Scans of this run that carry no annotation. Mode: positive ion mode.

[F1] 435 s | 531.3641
104.106:0.49
105.110:0.16
120.963:0.29
135.099:0.16
147.084:0.16
171.003:0.26
173.996:0.16
178.996:0.16
184.069:0.32
187.152:0.18
192.006:0.36
193.005:0.19
194.932:0.17
195.000:0.19
227.140:0.16
235.084:0.27
251.150:0.19
253.198:0.17
268.992:0.16
302.245:0.25
339.292:1.00
346.975:0.22
349.188:0.16
355.219:0.17
359.267:0.16
364.294:0.17
368.213:0.20
375.185:0.17
459.244:0.69
460.256:0.18
464.269:0.16
473.296:0.70
474.299:0.31
476.298:0.16
485.181:0.19
487.296:0.21

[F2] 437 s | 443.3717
95.092:0.54
107.083:0.65
119.025:0.62
119.086:0.69
121.062:0.60
123.118:0.72
124.085:0.62
138.067:0.61
145.097:0.93
147.118:0.56
151.140:0.58
166.058:0.61
179.105:0.61
183.113:0.53
184.072:0.54
207.099:0.54
215.032:0.66
231.146:0.62
231.213:0.69
237.167:0.53
241.193:0.74
254.196:0.54
255.181:0.62
261.054:0.55
263.130:0.58
269.230:0.62
273.212:0.57
279.212:0.54
281.224:0.59
297.218:0.56
313.246:0.92
315.200:0.55
331.355:0.57
365.157:0.74
373.310:1.00
385.191:0.58

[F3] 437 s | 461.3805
111.123:0.22
121.099:0.22
121.114:0.21
123.113:0.25
135.115:0.34
137.130:0.21
140.109:0.23
147.112:0.36
149.129:0.20
159.118:0.21
161.136:0.22
162.947:0.19
169.016:0.20
179.176:0.24
185.133:0.20
189.128:0.19
201.161:0.60
203.179:0.33
204.179:0.36
213.160:0.21
215.143:0.19
219.214:0.23
230.191:0.19
235.133:0.21
236.001:0.20
243.215:0.20
255.209:0.34
256.186:0.20
266.149:0.37
281.184:0.21
292.152:0.23
361.292:0.20
365.103:0.22
365.240:0.20
374.208:1.00
375.202:0.20

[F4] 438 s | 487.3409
105.031:0.51
120.089:0.31
132.966:0.34
135.005:0.34
136.933:0.39
159.001:0.29
173.100:0.34
176.990:0.28
187.114:0.31
189.128:0.39
208.097:0.32
211.154:0.36
229.193:0.35
235.955:0.29
239.059:0.30
258.796:0.36
278.150:0.31
295.037:0.34
298.033:0.34
299.085:0.33
303.153:0.31
305.183:0.39
313.158:0.36
324.802:0.36
341.224:0.29
345.117:0.28
362.239:0.29
367.194:1.00
368.200:0.33
376.022:0.31
379.302:0.28
387.191:0.38
400.282:0.30
401.318:0.34
414.266:0.36
446.279:0.39

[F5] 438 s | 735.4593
104.109:0.35
131.086:0.33
135.113:0.31
137.096:0.30
155.108:0.31
161.096:0.35
162.102:0.38
184.075:1.00
251.135:0.31
260.165:0.31
274.112:0.31
283.013:0.35
287.113:0.34
289.163:0.31
311.080:0.35
320.217:0.31
321.083:0.36
333.042:0.34
338.172:0.31
349.103:0.35
357.136:0.38
389.191:0.51
392.879:0.39
395.146:0.32
420.140:0.31
433.225:0.38
447.305:0.34
452.265:0.32
515.300:0.31
549.409:0.37
591.284:0.32
592.829:0.38
614.455:0.35
676.336:0.38
701.112:0.34
733.480:0.41

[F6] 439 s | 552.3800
104.107:0.04
124.998:0.12
137.064:0.03
141.124:0.04
151.153:0.04
156.135:0.07
180.916:0.05
184.073:1.00
184.107:0.05
184.142:0.04
192.957:0.03
243.157:0.03
245.147:0.03
262.923:0.04
278.900:0.05
298.136:0.03
313.278:0.04
329.153:0.03
338.132:0.03
345.912:0.03
360.268:0.03
367.316:0.03
369.335:0.14
369.410:0.04
370.343:0.06
371.344:0.03
380.101:0.03
382.331:0.04
451.292:0.04
463.221:0.04
489.153:0.04
494.436:0.04
499.187:0.04
518.486:0.03
532.932:0.04
536.683:0.04

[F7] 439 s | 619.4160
131.084:0.48
134.998:0.52
184.075:1.00
197.015:0.44
213.128:0.54
216.983:0.47
226.948:0.50
239.071:0.59
249.061:0.45
263.130:0.54
278.030:0.43
302.239:0.47
323.308:0.51
338.073:0.43
347.294:0.44
348.144:0.70
369.246:0.53
440.442:0.57
445.231:0.54
459.382:0.49
459.796:0.50
472.358:0.53
479.256:0.43
481.319:0.47
484.324:0.44
492.358:0.45
552.258:0.62
554.257:0.50
557.331:0.51
558.350:0.43
578.170:0.44
599.413:0.62
616.434:0.47
617.373:0.48
617.405:0.67
617.415:0.49

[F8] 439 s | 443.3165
95.089:0.66
105.067:0.58
107.085:0.73
121.103:0.55
128.060:0.53
131.000:0.60
135.114:0.55
153.129:0.52
173.013:0.52
173.137:0.59
174.099:0.58
176.021:0.54
179.063:0.66
180.012:0.63
181.023:0.65
184.061:0.55
187.149:0.94
191.100:0.66
217.030:0.62
229.199:0.62
231.207:1.00
232.183:0.55
233.136:0.55
236.959:0.57
257.226:0.54
267.002:0.54
269.198:0.57
282.990:0.55
299.133:0.95
310.891:0.55
377.278:0.59
409.194:0.60
413.198:0.53
441.106:0.55
441.281:0.99
441.328:0.86

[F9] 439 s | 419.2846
95.082:0.08
107.084:0.13
111.081:0.11
114.092:0.12
125.100:0.11
136.010:0.09
137.010:0.12
142.022:0.08
143.084:0.14
146.080:0.12
150.132:0.10
153.041:1.00
154.044:0.22
184.072:0.09
186.081:0.11
194.947:0.09
201.083:0.09
214.161:0.12
219.102:0.09
222.019:0.08
242.047:0.11
250.136:0.11
258.095:0.14
264.186:0.11
294.269:0.13
309.258:0.10
322.890:0.10
324.221:0.09
337.166:0.11
345.035:0.09
349.173:0.09
361.258:0.09
383.063:0.08
384.322:0.08
385.201:0.12
388.689:0.14

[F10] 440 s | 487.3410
131.080:0.82
157.102:0.99
163.013:0.86
165.050:0.74
166.020:0.78
171.112:0.84
177.092:0.81
179.071:0.82
200.950:0.68
210.007:0.86
211.137:0.70
225.015:0.70
231.207:0.81
243.098:0.60
251.062:0.93
267.054:0.59
275.157:0.95
296.118:0.81
299.023:0.73
310.312:0.63
310.340:0.64
311.073:0.64
311.286:0.88
315.151:0.63
326.138:1.00
349.199:0.62
390.948:0.97
401.306:0.73
412.223:0.75
427.211:0.71
435.299:0.62
443.295:0.62
457.273:0.62
463.198:0.77
465.334:0.59
479.245:0.84

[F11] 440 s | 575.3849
104.105:0.24
107.014:0.25
109.066:0.22
146.984:0.19
150.124:0.31
184.072:0.45
195.011:0.20
235.018:0.20
238.942:0.26
262.926:0.20
269.064:0.22
277.168:0.25
293.085:0.21
304.992:0.18
369.335:0.57
370.344:0.19
379.077:0.25
391.224:0.31
399.220:0.19
415.308:0.26
421.291:0.20
422.191:0.19
431.884:0.22
437.294:0.19
441.052:0.19
445.296:0.18
446.275:0.32
471.269:0.26
477.306:0.19
481.197:0.20
515.304:0.19
516.322:0.20
529.432:0.19
572.313:0.22
573.359:1.00
573.417:0.19

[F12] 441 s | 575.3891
120.967:0.31
146.981:0.59
173.065:0.35
200.102:0.39
200.947:0.31
207.093:0.33
207.997:0.63
219.149:0.33
244.054:0.37
259.055:0.31
295.081:0.46
303.059:0.42
304.148:0.40
309.198:0.31
310.017:0.38
313.196:0.42
339.178:0.41
339.307:0.34
341.300:0.34
362.227:0.35
369.329:0.71
379.123:0.41
381.766:0.34
412.954:0.34
417.232:0.31
461.248:1.00
462.817:0.34
464.068:0.46
487.336:0.32
515.302:0.70
515.332:0.54
516.307:0.34
527.174:0.37
570.856:0.38
573.352:0.69
573.403:0.36

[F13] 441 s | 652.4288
104.106:0.19
125.064:0.14
137.094:0.13
158.965:0.15
167.001:0.13
169.067:0.15
184.072:1.00
185.073:0.14
198.153:0.11
203.188:0.16
216.162:0.34
226.953:0.14
234.177:0.13
255.152:0.16
265.144:0.11
265.248:0.14
273.031:0.12
293.228:0.13
339.296:0.17
340.290:0.17
369.230:0.13
374.091:0.15
388.190:0.17
388.975:0.14
400.273:0.15
466.318:0.12
467.355:0.12
472.310:0.14
511.336:0.13
585.393:0.12
589.339:0.12
648.432:0.15
649.442:0.33
649.471:0.47
650.441:0.28
650.486:0.12

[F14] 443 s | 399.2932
95.084:0.68
113.093:0.59
119.084:0.62
122.058:0.24
122.100:0.62
123.113:0.58
134.998:0.75
136.117:0.43
137.031:0.80
141.957:0.63
145.095:0.53
147.123:0.61
150.090:0.64
159.086:0.82
181.025:0.72
183.036:1.00
184.076:0.95
185.129:0.68
197.129:0.51
207.170:0.22
211.139:0.47
216.992:0.54
263.117:0.70
270.882:0.30
295.044:0.61
305.103:0.59
311.291:0.42
313.098:0.47
314.096:0.62
338.289:0.67
338.388:0.49
352.356:0.62

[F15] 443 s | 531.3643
104.107:0.34
105.116:0.24
158.991:0.25
159.078:0.28
177.999:0.26
179.102:0.24
181.116:0.26
184.073:0.28
206.043:0.23
211.079:0.28
235.161:0.36
237.130:0.38
243.933:0.31
250.156:0.32
253.106:0.26
266.212:0.24
305.162:0.32
314.957:0.31
339.270:0.24
398.277:0.33
399.289:0.30
425.361:0.25
443.340:0.24
446.350:0.31
448.029:0.24
453.293:0.28
459.219:0.25
465.338:0.24
471.279:0.28
473.297:1.00
474.304:0.26
489.316:0.28
503.978:0.25
515.200:0.28
528.260:0.26
529.320:0.43

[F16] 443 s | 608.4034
109.102:0.08
125.000:0.07
129.986:0.07
158.966:0.07
184.073:1.00
185.076:0.07
188.092:0.07
197.084:0.09
200.077:0.06
212.124:0.07
229.154:0.10
251.191:0.08
277.178:0.08
281.285:0.07
325.173:0.09
331.219:0.07
336.943:0.08
341.315:0.07
359.199:0.07
369.383:0.06
373.141:0.07
379.259:0.07
399.223:0.07
427.198:0.07
447.137:0.07
447.288:0.07
504.233:0.07
508.366:0.07
513.359:0.07
553.277:0.08
590.364:0.07
605.363:0.12
605.420:0.16
605.895:0.07
606.424:0.12
606.523:0.10

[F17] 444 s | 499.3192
100.047:0.12
107.974:0.15
121.061:0.13
158.966:0.12
161.128:0.15
163.064:0.12
164.930:0.13
167.040:0.12
169.047:0.14
173.079:0.14
184.072:0.11
185.099:0.16
187.144:0.12
197.059:0.14
203.032:0.13
230.026:0.11
239.185:0.11
253.040:0.13
254.194:0.12
255.220:0.12
257.153:0.12
257.185:0.11
260.171:0.11
264.086:0.13
287.160:0.27
316.159:0.12
327.244:0.15
328.237:0.13
337.192:0.14
354.115:0.12
439.285:1.00
440.265:0.21
440.291:0.12
455.351:0.12
479.318:0.11
497.355:0.27

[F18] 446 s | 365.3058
91.056:0.16
95.087:0.15
109.098:0.15
123.122:0.20
129.073:0.15
131.084:0.13
135.118:0.17
137.061:0.13
142.077:0.17
151.153:0.13
155.093:0.11
157.101:0.87
158.103:0.45
159.116:1.00
160.120:0.17
160.162:0.14
184.071:0.17
185.133:0.25
187.182:0.12
188.915:0.18
197.126:0.18
202.047:0.15
207.053:0.15
211.145:0.14
215.149:0.17
225.166:0.13
228.970:0.14
238.161:0.13
239.173:0.14
279.136:0.21
281.015:0.15
309.247:0.11
319.020:0.13
350.305:0.14
356.076:0.14
363.232:0.13

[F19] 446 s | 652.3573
104.109:0.07
109.102:0.08
123.118:0.07
127.079:0.07
133.097:0.06
139.075:0.06
145.081:0.06
155.008:0.07
184.072:0.25
188.133:0.06
228.116:0.07
231.098:0.06
234.073:0.06
267.269:0.12
271.974:0.06
294.016:0.06
341.307:0.10
349.255:0.06
355.667:0.08
364.291:0.08
371.252:0.07
377.715:0.07
402.271:0.07
431.094:0.06
434.883:0.08
467.371:1.00
468.377:0.26
468.437:0.06
469.375:0.12
470.365:0.07
511.229:0.07
559.248:0.06
580.182:0.06
592.112:0.08
608.505:0.06
649.446:0.07

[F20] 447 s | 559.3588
103.078:0.69
104.107:0.67
111.115:0.58
158.964:0.54
177.021:0.63
194.079:0.56
211.149:0.53
223.101:0.73
224.172:0.58
245.123:0.70
257.176:0.69
261.068:0.56
313.201:0.52
321.169:0.65
336.218:0.58
347.191:0.52
347.280:0.76
351.208:0.58
361.240:0.54
364.288:0.54
369.338:0.63
370.165:0.54
396.117:0.55
423.243:0.54
423.325:0.58
445.261:0.58
447.239:0.54
457.031:0.88
499.273:0.62
502.359:0.55
504.373:0.65
514.385:0.60
526.338:0.67
556.392:0.57
557.313:0.62
557.416:1.00

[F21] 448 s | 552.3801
97.105:0.02
98.985:0.02
104.107:0.28
105.111:0.04
106.050:0.05
109.101:0.03
151.147:0.04
155.010:0.14
156.011:0.02
158.986:0.02
166.067:0.03
168.006:0.02
173.022:0.10
184.073:1.00
185.075:0.07
186.021:0.02
186.080:0.05
196.036:0.03
242.061:0.02
277.288:0.03
299.158:0.03
325.057:0.02
341.312:0.03
345.176:0.02
347.192:0.04
369.337:0.61
370.339:0.07
371.341:0.03
380.738:0.03
382.332:0.07
383.336:0.06
467.238:0.02
534.393:0.03
535.396:0.02
536.435:0.03
550.366:0.03

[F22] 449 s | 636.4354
104.109:0.12
136.082:0.08
138.030:0.08
158.963:0.09
168.135:0.08
172.052:0.08
180.146:0.09
183.134:0.08
184.074:1.00
185.074:0.12
186.076:0.09
189.090:0.08
199.068:0.09
209.939:0.11
226.948:0.09
258.144:0.08
301.140:0.08
339.284:0.08
341.302:0.08
345.953:0.10
348.200:0.09
361.671:0.12
376.220:0.08
377.201:0.09
464.318:0.08
469.112:0.09
470.341:0.09
479.375:0.09
481.234:0.08
487.268:0.10
539.380:0.08
547.182:0.09
555.331:0.09
590.375:0.09
634.376:0.09
634.447:0.11

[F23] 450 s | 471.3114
131.089:0.67
134.033:0.49
158.973:0.58
159.121:0.58
165.093:0.53
173.097:0.75
184.080:0.59
191.027:0.71
196.077:0.78
209.051:0.71
230.273:0.75
239.059:0.48
241.094:0.52
243.147:0.86
253.034:0.53
256.034:0.53
259.062:0.58
271.148:0.49
273.157:1.00
277.151:0.54
299.143:0.89
299.316:0.61
304.996:0.59
321.753:0.58
336.195:0.51
342.309:0.64
347.291:0.66
350.983:0.60
367.195:0.66
372.119:0.61
377.327:0.60
395.245:0.66
406.261:0.48
451.288:0.49
469.313:0.66
469.343:0.78

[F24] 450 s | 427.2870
104.111:0.75
105.067:0.53
107.084:0.55
109.100:0.50
125.000:0.46
129.069:0.49
133.097:0.61
137.057:1.00
157.102:0.55
158.099:0.55
158.963:0.47
164.144:0.64
171.108:0.58
181.042:0.53
181.098:0.47
189.025:0.47
193.087:0.69
198.145:0.53
199.149:0.55
223.145:0.56
225.045:0.57
227.142:0.66
261.113:0.58
267.177:0.46
272.043:0.45
272.201:0.51
280.155:0.45
287.173:0.56
300.198:0.51
318.144:0.63
329.283:0.55
339.876:0.56
341.180:0.67
353.239:0.48
379.252:0.54
391.232:0.61

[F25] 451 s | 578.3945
104.107:0.24
104.133:0.05
105.109:0.06
112.848:0.06
120.990:0.07
158.089:0.05
160.059:0.05
160.137:0.06
184.073:1.00
185.074:0.15
186.073:0.06
191.065:0.05
195.006:0.05
200.113:0.05
207.993:0.07
229.052:0.07
249.142:0.04
258.107:0.12
258.150:0.05
259.103:0.05
260.085:0.05
264.093:0.05
304.916:0.05
327.883:0.05
349.248:0.05
369.328:0.09
370.342:0.07
377.351:0.04
395.347:0.05
437.319:0.05
471.267:0.05
489.294:0.09
515.359:0.05
531.242:0.05
562.283:0.05
576.328:0.08

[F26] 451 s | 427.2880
97.105:0.73
105.072:0.92
109.100:0.98
121.097:1.00
123.111:0.95
128.028:0.94
131.084:0.73
137.064:0.94
143.086:0.78
153.089:0.75
161.093:0.94
169.104:0.94
181.092:0.81
184.073:0.75
191.170:0.92
197.112:1.00
199.154:0.94
211.142:0.90
219.058:1.00
229.070:0.94
238.167:0.83
245.147:0.86
251.166:0.83
278.040:0.87
287.082:0.76
293.218:0.73
301.146:0.75
307.151:0.89
317.126:0.89
341.179:0.75
363.228:0.75
373.191:0.83
373.287:0.98
379.286:0.94
391.346:0.92
395.225:0.87

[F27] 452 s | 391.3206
91.066:0.07
97.101:0.05
122.076:0.04
123.116:0.13
128.076:0.05
129.067:0.06
137.059:0.05
138.065:0.04
141.072:0.04
142.077:0.14
144.097:0.05
149.024:0.04
149.137:0.05
151.150:0.05
153.077:0.09
155.083:0.08
157.101:1.00
158.104:0.12
158.880:0.05
159.115:0.42
160.121:0.09
171.118:0.09
172.130:0.07
173.133:0.05
183.112:0.09
185.136:0.08
186.143:0.05
214.166:0.04
225.162:0.05
239.173:0.04
251.182:0.14
253.201:0.05
277.194:0.05
322.260:0.05
363.024:0.05
375.305:0.05

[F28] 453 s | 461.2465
125.046:0.43
133.099:0.44
147.084:0.55
149.133:0.57
176.991:1.00
184.070:0.46
185.079:0.47
195.000:0.87
195.036:0.40
199.031:0.49
229.199:0.45
236.068:0.51
254.116:0.88
255.134:0.64
260.081:0.50
265.035:0.45
273.170:0.48
305.935:0.45
307.067:0.56
313.658:0.59
315.239:0.60
334.289:0.55
341.299:0.75
342.308:0.97
344.056:0.51
360.154:0.41
369.291:0.43
381.289:0.41
383.230:0.42
387.245:0.92
391.227:0.50
417.236:0.47
419.312:0.45
444.246:0.44
444.305:0.42
459.390:0.49

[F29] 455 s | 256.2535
92.073:0.19
95.082:0.20
97.103:0.13
102.092:1.00
103.096:0.37
109.100:0.24
112.118:0.21
116.106:0.39
128.110:0.20
130.122:0.23
139.112:0.09
144.140:0.09
156.131:0.14
158.159:0.18
170.188:0.26
172.174:0.20
188.951:0.16
200.209:0.25
203.001:0.26
212.225:0.15
228.140:0.24
238.251:0.12
253.956:0.15

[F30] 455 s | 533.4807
104.110:0.09
122.080:0.10
133.170:0.10
155.068:0.10
184.104:0.08
200.955:0.11
207.136:0.08
227.152:0.10
251.128:0.09
275.151:0.09
278.245:1.00
279.247:0.30
280.247:0.08
284.959:0.07
299.009:0.11
299.040:0.08
300.191:0.09
303.108:0.08
303.181:0.09
308.240:0.08
319.188:0.07
320.299:0.09
323.201:0.07
336.202:0.10
344.186:0.08
385.259:0.09
387.250:0.08
419.174:0.11
424.988:0.08
429.390:0.07
434.328:0.07
473.302:0.24
491.119:0.09
525.232:0.07
531.335:0.09
531.426:0.17

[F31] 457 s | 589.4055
97.996:0.38
112.122:0.43
133.104:0.36
146.985:0.38
198.117:0.35
227.020:0.39
252.923:0.56
252.970:0.40
261.123:0.36
277.072:0.33
289.143:0.33
319.235:0.42
320.047:0.45
322.054:0.48
331.227:0.43
337.126:0.33
343.064:0.40
356.290:0.34
372.131:0.36
375.293:0.39
395.186:0.33
411.359:0.34
412.393:0.39
425.300:0.45
445.264:1.00
446.273:0.47
463.280:0.40
488.305:0.34
491.339:0.35
501.337:0.39
527.320:0.39
529.327:0.53
530.340:0.35
546.846:0.35
580.767:0.46
587.393:0.34

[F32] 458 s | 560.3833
95.083:0.06
104.108:0.45
124.081:0.05
146.980:0.06
199.973:0.05
200.947:0.06
201.109:0.04
218.923:0.05
246.114:0.05
272.931:0.05
283.252:0.05
288.922:0.08
301.227:0.04
309.896:0.04
341.268:0.05
348.316:0.05
350.183:0.05
355.123:0.04
372.185:0.07
391.331:0.04
405.287:0.05
409.324:0.06
412.341:0.06
421.374:0.04
424.219:0.05
434.258:0.04
457.303:0.04
461.323:0.05
464.884:0.06
473.809:0.07
476.290:0.04
478.438:0.04
501.331:1.00
502.336:0.46
503.349:0.10
557.265:0.04

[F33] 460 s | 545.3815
104.105:0.44
135.085:0.73
184.076:0.60
186.007:0.73
189.164:0.46
192.004:0.43
210.099:0.55
213.014:0.47
227.131:0.42
246.038:0.58
246.076:0.46
255.076:0.47
270.237:0.44
276.952:0.45
300.915:0.45
315.766:0.43
325.027:0.43
325.103:0.62
335.224:0.47
341.282:0.46
381.288:0.43
390.161:0.49
391.266:0.44
423.147:0.51
433.286:0.54
441.335:0.58
473.266:0.48
473.357:0.51
476.263:0.45
479.295:0.49
487.279:0.48
487.325:0.51
503.196:0.44
524.260:0.46
543.397:1.00
543.477:0.96

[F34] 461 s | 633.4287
117.053:0.38
125.002:0.43
172.132:0.35
181.079:0.38
184.075:0.38
197.134:0.36
198.142:0.43
214.139:0.77
226.950:1.00
237.121:0.43
253.065:0.35
257.178:0.48
305.256:0.61
311.173:0.40
313.270:0.36
352.236:0.45
362.189:0.37
365.256:0.38
377.261:0.48
378.333:0.46
395.862:0.43
402.171:0.36
425.730:0.41
427.210:0.42
447.305:0.38
459.266:0.36
497.232:0.41
497.338:0.40
515.322:0.46
516.484:0.40
528.237:0.38
534.342:0.43
536.368:0.56
539.396:0.42
616.310:0.40
617.353:0.43

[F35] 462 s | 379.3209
95.082:0.14
98.982:0.36
105.070:0.17
117.068:0.20
123.012:0.19
123.113:0.17
129.062:0.17
137.128:0.17
141.070:0.19
144.090:0.20
145.105:0.19
151.155:0.18
155.017:0.24
157.102:1.00
158.100:0.17
158.968:0.20
159.116:0.26
163.016:0.17
171.110:0.17
183.953:0.18
195.117:0.16
200.139:0.18
209.134:0.25
211.153:0.18
226.945:0.18
227.071:0.18
241.076:0.20
241.153:0.15
256.168:0.15
274.893:0.17
292.261:0.18
294.187:0.15
297.119:0.17
311.201:0.18
329.191:0.16
375.181:0.20

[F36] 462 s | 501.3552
97.027:0.69
109.102:0.64
111.083:0.67
121.110:0.69
136.931:0.63
137.057:0.88
142.123:0.69
151.069:0.71
161.128:0.85
169.099:0.72
199.087:0.67
200.953:0.55
208.062:0.59
221.122:0.71
226.954:0.65
247.173:0.79
291.171:0.91
292.047:0.71
299.195:0.99
318.076:0.60
337.034:0.65
344.226:0.60
344.307:0.68
347.231:0.64
360.230:0.69
418.042:0.60
435.218:0.71
445.264:1.00
446.304:0.56
458.175:0.56
459.164:0.53
461.277:0.67
462.257:0.69
463.301:0.59
473.371:0.64
499.337:0.67

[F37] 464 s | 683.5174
98.968:0.04
153.124:0.04
165.050:0.05
184.076:0.08
246.148:0.04
261.071:0.05
281.128:0.05
303.160:0.05
341.250:0.05
349.217:0.09
350.206:0.12
350.236:0.06
351.222:0.06
353.266:1.00
354.272:0.34
355.264:0.09
355.273:0.08
355.286:0.13
371.256:0.07
399.225:0.05
400.266:0.05
405.351:0.05
435.336:0.05
443.266:0.04
462.694:0.05
475.296:0.05
483.317:0.07
545.279:0.05
548.290:0.05
554.290:0.05
569.390:0.05
574.482:0.05
623.347:0.05
632.223:0.05
636.554:0.05
681.257:0.05

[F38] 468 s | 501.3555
90.977:0.42
120.970:0.31
125.018:0.31
158.966:0.47
182.994:0.46
187.136:0.32
203.058:0.39
209.008:0.40
210.963:0.38
217.092:0.42
219.105:0.44
220.941:0.38
252.091:0.33
253.199:0.43
254.013:0.33
301.254:0.45
303.087:0.38
304.263:0.57
324.064:0.57
334.191:0.43
357.208:0.33
396.334:0.33
416.177:0.31
434.071:0.43
437.115:0.35
445.287:0.35
457.320:0.35
461.305:1.00
462.313:0.49
462.557:0.32
463.118:0.32
463.302:0.36
481.377:0.39
484.048:0.41
485.338:0.46
499.303:0.35

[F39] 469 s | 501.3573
90.983:0.35
95.046:0.36
104.996:0.43
107.045:0.32
107.966:0.44
160.964:0.33
186.078:0.37
199.144:0.36
214.106:0.41
222.176:0.44
223.133:0.39
226.948:0.31
227.065:0.39
252.110:0.47
263.156:0.33
287.947:0.39
302.250:0.32
331.240:0.38
343.223:0.34
361.187:0.31
367.203:0.50
385.076:0.35
398.338:0.46
408.064:0.41
434.357:0.37
443.274:0.31
445.262:0.31
453.231:0.32
458.325:0.40
461.305:1.00
463.337:0.37
464.318:0.41
464.348:0.51
467.355:0.38
482.338:0.69
491.150:0.34

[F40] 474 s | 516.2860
105.067:0.12
111.079:0.10
120.967:0.13
121.066:0.12
123.139:0.10
136.026:0.12
158.958:0.11
161.019:0.11
173.991:0.11
176.990:0.88
177.086:0.11
187.034:0.10
191.999:0.11
197.117:0.10
202.136:0.11
205.155:0.10
207.104:0.11
215.119:0.11
219.134:0.13
223.093:0.11
235.093:0.10
242.210:0.10
249.032:0.13
259.987:0.10
283.200:0.10
295.258:0.10
365.304:0.15
427.255:0.15
429.272:0.16
430.374:0.10
445.267:1.00
446.274:0.18
446.318:0.10
451.304:0.10
482.357:0.10
499.247:0.14

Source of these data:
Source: Acropora yongei
Instrument: maXis
Extract: 70% methanol
Method: C18 UPLC, positive ESI, maXis Q-TOF
Material: coral tissue extract
Title: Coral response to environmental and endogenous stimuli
